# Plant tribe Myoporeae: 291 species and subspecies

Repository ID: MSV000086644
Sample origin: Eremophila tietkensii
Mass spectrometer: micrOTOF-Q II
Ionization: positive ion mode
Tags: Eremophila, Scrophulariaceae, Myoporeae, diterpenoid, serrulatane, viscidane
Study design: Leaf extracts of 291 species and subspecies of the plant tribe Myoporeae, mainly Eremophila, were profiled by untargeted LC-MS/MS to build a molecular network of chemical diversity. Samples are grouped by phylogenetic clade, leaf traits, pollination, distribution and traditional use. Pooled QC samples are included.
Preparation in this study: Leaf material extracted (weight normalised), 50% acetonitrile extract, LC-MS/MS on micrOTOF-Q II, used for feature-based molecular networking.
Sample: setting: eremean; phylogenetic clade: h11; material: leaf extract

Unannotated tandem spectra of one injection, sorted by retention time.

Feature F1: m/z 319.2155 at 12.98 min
+++ [> 30 %]: m/z 69.070 81.070 95.088 105.070 119.084 131.084 143.086 147.113 157.101 173.133 187.148 199.148 255.212
++ [10–30 %]: m/z 107.085 109.102 117.070 121.102 123.117 129.072 133.099 137.134 145.102 147.079 159.116 165.089 171.118 175.148 185.135

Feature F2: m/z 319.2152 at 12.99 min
+++ [> 30 %]: m/z 69.069 119.085 131.085 143.084 145.099 159.114 171.116 185.132 199.145 255.212
++ [10–30 %]: m/z 81.069 91.054 95.086 105.070 107.086 109.100 117.070 123.115 133.101 137.133 144.090 147.080 147.116 157.102 161.130 173.133 187.145 245.153

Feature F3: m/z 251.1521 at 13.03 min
+++ [> 30 %]: m/z 83.049
++ [10–30 %]: m/z 84.052 85.063 151.076
+ [≤ 10 %]: m/z 57.071 81.068 86.065 95.013 107.083 109.062 121.125 123.079 133.063 152.086 177.169 195.128

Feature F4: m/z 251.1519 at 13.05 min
+++ [> 30 %]: m/z 83.049 151.076
++ [10–30 %]: m/z 85.063
+ [≤ 10 %]: m/z 67.051 81.031 81.071 95.011 99.084 105.067 109.068 119.085 133.064 152.076

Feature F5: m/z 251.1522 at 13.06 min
+++ [> 30 %]: m/z 83.049 151.075
++ [10–30 %]: m/z 84.052
+ [≤ 10 %]: m/z 81.035 81.068 85.064 93.069 95.090 105.069 109.060 117.082 121.032 133.065 137.134 152.082

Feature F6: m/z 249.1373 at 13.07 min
+++ [> 30 %]: m/z 83.049 151.075
++ [10–30 %]: m/z 109.062
+ [≤ 10 %]: m/z 81.033 81.069 84.054 85.063 99.082 105.068 123.078 133.062 147.076 152.084

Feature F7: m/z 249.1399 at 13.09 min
+++ [> 30 %]: m/z 83.049 151.075
++ [10–30 %]: m/z 109.064 133.062
+ [≤ 10 %]: m/z 81.032 81.071 84.050 105.071 110.072 111.039 123.082 152.074

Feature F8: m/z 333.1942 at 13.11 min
+++ [> 30 %]: m/z 69.070 83.084 91.053 95.085 105.068 109.100 117.070 129.069 131.086 135.043 145.102 159.116 161.058 185.130 231.135 241.195 297.183 315.195
++ [10–30 %]: m/z 81.069 143.082 149.059 171.115 173.132 175.074 189.091 203.107 241.132 287.202

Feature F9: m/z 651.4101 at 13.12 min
+++ [> 30 %]: m/z 255.207 287.199 297.183 301.215 315.197 319.226 333.203
++ [10–30 %]: m/z 95.085 109.101 137.130 143.084 175.076 185.132 189.090 231.140 231.175 241.122 241.191 245.155 269.188 273.219 283.205 288.206 298.188 302.222 316.196 316.229 334.210

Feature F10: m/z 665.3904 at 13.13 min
+++ [> 30 %]: m/z 287.200 297.183 315.196 333.205
++ [10–30 %]: m/z 175.074 231.137 241.121 241.194 269.187 288.202 298.185 316.199 334.207
+ [≤ 10 %]: m/z 69.069 95.087 109.100 149.059 163.074 177.090 189.094 191.105 203.103 205.089 205.121 209.083 247.129 259.137 277.146

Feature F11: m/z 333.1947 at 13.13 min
+++ [> 30 %]: m/z 69.069 81.070 91.054 95.086 105.070 109.102 117.069 129.071 131.084 135.044 145.101 149.059 159.115 161.059 175.075 185.132 241.191 287.201 297.185 315.198
++ [10–30 %]: m/z 83.085 143.086 149.130 189.091 203.068 203.104 231.138 269.188

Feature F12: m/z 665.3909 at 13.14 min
+++ [> 30 %]: m/z 287.199 297.184 315.194 333.205
++ [10–30 %]: m/z 175.075 231.137 241.193 269.189 288.203 298.187 316.199
+ [≤ 10 %]: m/z 95.085 109.102 149.058 161.059 163.073 177.092 185.133 203.106 205.088 205.119 209.081 217.121 241.122 259.131 270.193 277.141 334.209

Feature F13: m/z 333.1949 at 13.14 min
+++ [> 30 %]: m/z 69.069 81.069 91.054 95.087 109.101 117.069 129.069 131.085 135.044 145.101 149.059 159.115 161.059 185.132 231.138 241.194 287.201 297.187 315.195
++ [10–30 %]: m/z 83.084 105.070 107.085 133.099 143.086 175.077 203.070 203.102 269.187

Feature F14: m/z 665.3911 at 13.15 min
+++ [> 30 %]: m/z 287.200 297.184 315.194 333.206
++ [10–30 %]: m/z 175.074 231.137 241.120 241.194 269.190 288.202 298.187 316.197
+ [≤ 10 %]: m/z 95.085 109.099 149.059 163.077 177.091 189.090 191.107 201.090 203.105 205.088 205.122 217.119 247.133 259.130 277.142 334.208

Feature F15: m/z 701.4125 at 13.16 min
+++ [> 30 %]: m/z 287.199 297.183 315.195 333.205
++ [10–30 %]: m/z 231.137 269.190 288.203 316.199 334.207
+ [≤ 10 %]: m/z 95.084 109.099 163.074 175.075 177.090 189.089 191.103 205.087 205.120 209.079 217.121 241.120 241.194 247.133 249.113 259.134 270.191 277.145 298.187

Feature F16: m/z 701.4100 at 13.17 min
+++ [> 30 %]: m/z 287.200 297.184 315.195 333.206
++ [10–30 %]: m/z 231.135 269.190 288.203 316.199 334.209
+ [≤ 10 %]: m/z 109.102 149.059 175.077 177.090 189.089 191.106 203.104 205.091 205.120 209.079 217.120 223.096 241.124 241.195 259.132 263.128 270.194 277.143 298.187

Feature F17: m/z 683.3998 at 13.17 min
+++ [> 30 %]: m/z 287.200 297.184 315.195 333.207
++ [10–30 %]: m/z 231.136 241.193 269.190 288.204 298.187 316.198
+ [≤ 10 %]: m/z 109.101 111.116 149.059 163.073 175.076 189.090 205.086 205.121 209.078 217.118 241.122 247.133 249.113 251.183 259.129 270.194 277.141 334.214

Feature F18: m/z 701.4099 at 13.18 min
+++ [> 30 %]: m/z 287.199 297.183 315.194 333.204
++ [10–30 %]: m/z 231.137 269.190 288.204 316.198 334.209
+ [≤ 10 %]: m/z 95.085 109.100 149.059 163.073 175.076 177.088 189.090 203.105 205.083 205.121 209.082 217.121 223.095 241.124 241.193 247.133 259.132 277.142 298.187

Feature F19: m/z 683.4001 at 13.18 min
+++ [> 30 %]: m/z 287.200 297.184 315.195 333.203
++ [10–30 %]: m/z 231.136 241.194 269.190 288.203 316.198 334.209
+ [≤ 10 %]: m/z 109.099 163.074 175.074 191.107 203.102 205.087 205.121 209.079 217.124 223.098 241.120 242.195 247.131 249.115 259.136 270.190 277.143 298.187

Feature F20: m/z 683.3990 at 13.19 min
+++ [> 30 %]: m/z 287.200 297.184 315.194 333.205
++ [10–30 %]: m/z 231.140 241.194 269.189 288.203 298.185 316.198 334.210
+ [≤ 10 %]: m/z 109.101 111.115 149.059 161.056 163.074 175.078 177.093 189.088 191.107 205.087 205.122 217.123 241.123 247.131 259.132 270.191 277.142

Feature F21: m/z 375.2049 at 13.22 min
+++ [> 30 %]: m/z 83.049 95.048 201.128 297.182 315.197
++ [10–30 %]: m/z 69.069 95.084 113.097 119.085 129.072 159.118 173.134 185.134 189.089 191.149 219.133 231.145 241.203 269.201 287.196
+ [≤ 10 %]: m/z 67.053 81.071 109.103 161.097 163.079 233.150 279.167 288.203

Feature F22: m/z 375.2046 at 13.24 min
+++ [> 30 %]: m/z 83.049 95.049 191.142 201.127 315.195
++ [10–30 %]: m/z 67.054 95.084 96.052 109.101 133.103 149.060 159.111 175.077 185.130 192.144 202.125 231.138 241.195 269.184 287.196 297.186 316.232 333.218
+ [≤ 10 %]: m/z 131.081 173.130 175.151 219.141 292.196

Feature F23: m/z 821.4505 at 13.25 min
+++ [> 30 %]: m/z 297.173 375.217 393.226
++ [10–30 %]: m/z 113.096 201.123 309.170 315.196 333.198 357.209 376.213 394.228
+ [≤ 10 %]: m/z 175.150 177.164 203.140 219.139 221.148 237.144 255.151 269.184 281.195 287.208 298.186 305.211 316.196 323.182 358.197 377.221 411.233

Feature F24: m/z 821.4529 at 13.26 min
+++ [> 30 %]: m/z 113.096 297.169 375.216 393.227
++ [10–30 %]: m/z 201.127 281.174 309.170 315.196 333.202 334.201 357.203 376.218 394.229 411.242
+ [≤ 10 %]: m/z 175.146 203.140 205.160 219.134 231.140 237.147 287.195 297.245 298.177 305.208 310.169 323.193 358.218 377.218

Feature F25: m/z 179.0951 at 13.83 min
+++ [> 30 %]: m/z 91.054 105.070 133.100
++ [10–30 %]: m/z 79.052 131.083
+ [≤ 10 %]: m/z 77.037 81.074 92.058 94.097 103.058 106.070 119.099 128.061 134.100 143.087

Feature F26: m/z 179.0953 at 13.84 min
+++ [> 30 %]: m/z 91.054 105.069 133.100
++ [10–30 %]: m/z 77.038 79.054
+ [≤ 10 %]: m/z 73.024 81.067 92.055 93.069 103.052 106.072 107.084 109.077 117.069 119.085 128.052 131.085 134.105 143.088

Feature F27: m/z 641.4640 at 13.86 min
+++ [> 30 %]: m/z 257.227 303.231
++ [10–30 %]: m/z 179.106 258.230 304.233
+ [≤ 10 %]: m/z 81.071 95.087 109.101 123.117 161.134 193.125 207.135 219.136 233.153 247.170 248.168 267.212 275.233 285.220 286.227 305.232 321.247

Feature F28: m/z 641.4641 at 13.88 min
+++ [> 30 %]: m/z 257.225 303.232
++ [10–30 %]: m/z 179.106 247.169 258.229 285.220 304.234
+ [≤ 10 %]: m/z 81.067 83.086 95.084 109.102 123.115 133.101 147.113 187.156 193.121 201.160 219.143 233.151 248.177 267.223 275.236 286.216 305.236 321.262

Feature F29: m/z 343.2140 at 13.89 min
+++ [> 30 %]: m/z 257.226
++ [10–30 %]: m/z 95.084 109.100 179.109 247.162 258.232 285.216 286.230 303.230
+ [≤ 10 %]: m/z 81.067 93.071 105.070 107.080 119.089 123.112 123.138 131.097 133.094 159.110 163.139 173.131 189.113 193.127 201.168 215.171 267.202 304.238 325.217

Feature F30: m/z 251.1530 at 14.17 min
+++ [> 30 %]: m/z 85.065 133.065 151.073
++ [10–30 %]: m/z 81.032 86.068 95.014 105.070 109.063 123.079
+ [≤ 10 %]: m/z 57.069 95.052 134.061 149.093 152.078
